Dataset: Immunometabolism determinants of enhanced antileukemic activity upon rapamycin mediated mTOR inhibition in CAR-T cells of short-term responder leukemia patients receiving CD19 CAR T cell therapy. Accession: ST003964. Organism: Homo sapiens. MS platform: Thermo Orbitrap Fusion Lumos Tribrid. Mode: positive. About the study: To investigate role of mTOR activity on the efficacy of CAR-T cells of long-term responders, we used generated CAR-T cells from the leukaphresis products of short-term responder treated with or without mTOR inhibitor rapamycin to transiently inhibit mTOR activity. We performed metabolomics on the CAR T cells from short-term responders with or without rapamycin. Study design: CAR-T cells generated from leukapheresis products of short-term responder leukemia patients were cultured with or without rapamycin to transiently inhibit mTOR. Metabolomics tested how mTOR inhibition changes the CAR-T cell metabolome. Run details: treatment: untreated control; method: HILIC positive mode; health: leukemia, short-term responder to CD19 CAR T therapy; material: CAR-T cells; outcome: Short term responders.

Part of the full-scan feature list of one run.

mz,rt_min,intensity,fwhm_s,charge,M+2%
548.3274,1.52,1.2e5,16,-,-
139.1230,1.53,7.8e5,6,-,-
209.1384,1.53,7.0e5,5,-,-
145.9792,1.53,4.9e5,13,-,-
600.4680,1.53,2.7e5,5,1,-
226.1651,1.53,2.2e5,5,-,-
426.3944,1.53,2.1e5,8,-,-
672.5247,1.53,1.6e5,2,-,-
254.2479,1.54,3.1e5,5,-,-
387.3104,1.54,2.3e5,9,-,-
147.9774,1.54,1.8e5,6,-,-
394.3526,1.54,1.4e5,25,-,-
219.1128,1.54,1.3e5,5,-,-
100.0757,1.55,8.7e5,4,-,-
658.5102,1.55,2.7e5,4,-,-
554.1755,1.55,2.4e5,27,-,-
644.4939,1.55,1.9e5,4,-,-
174.1489,1.55,1.2e5,17,-,-
224.1758,1.55,1.2e5,6,-,-
139.1230,1.56,1.0e6,3,1,-
97.0760,1.56,8.4e5,17,-,-
105.9535,1.56,8.1e5,32,-,-
128.1070,1.56,3.1e5,6,-,-
220.1697,1.56,2.8e5,23,-,-
127.1230,1.56,2.1e5,5,-,-
292.2273,1.56,2.0e5,3,-,-
209.1536,1.56,2.0e5,29,-,-
424.3633,1.56,2.0e5,23,-,-
144.1385,1.56,1.6e5,5,-,-
137.0710,1.56,1.4e5,9,-,-
385.3870,1.56,1.3e5,5,-,-
74.0600,1.57,7.3e5,18,-,-
355.0699,1.57,5.2e5,111,-,-
91.0542,1.57,5.0e5,14,-,-
316.3211,1.57,4.6e5,6,1,-
156.1383,1.57,4.4e5,7,-,-
116.1070,1.57,3.7e5,21,-,-
330.2640,1.57,3.2e5,21,-,-
142.1227,1.57,2.2e5,17,-,-
688.5201,1.57,1.5e5,3,-,-
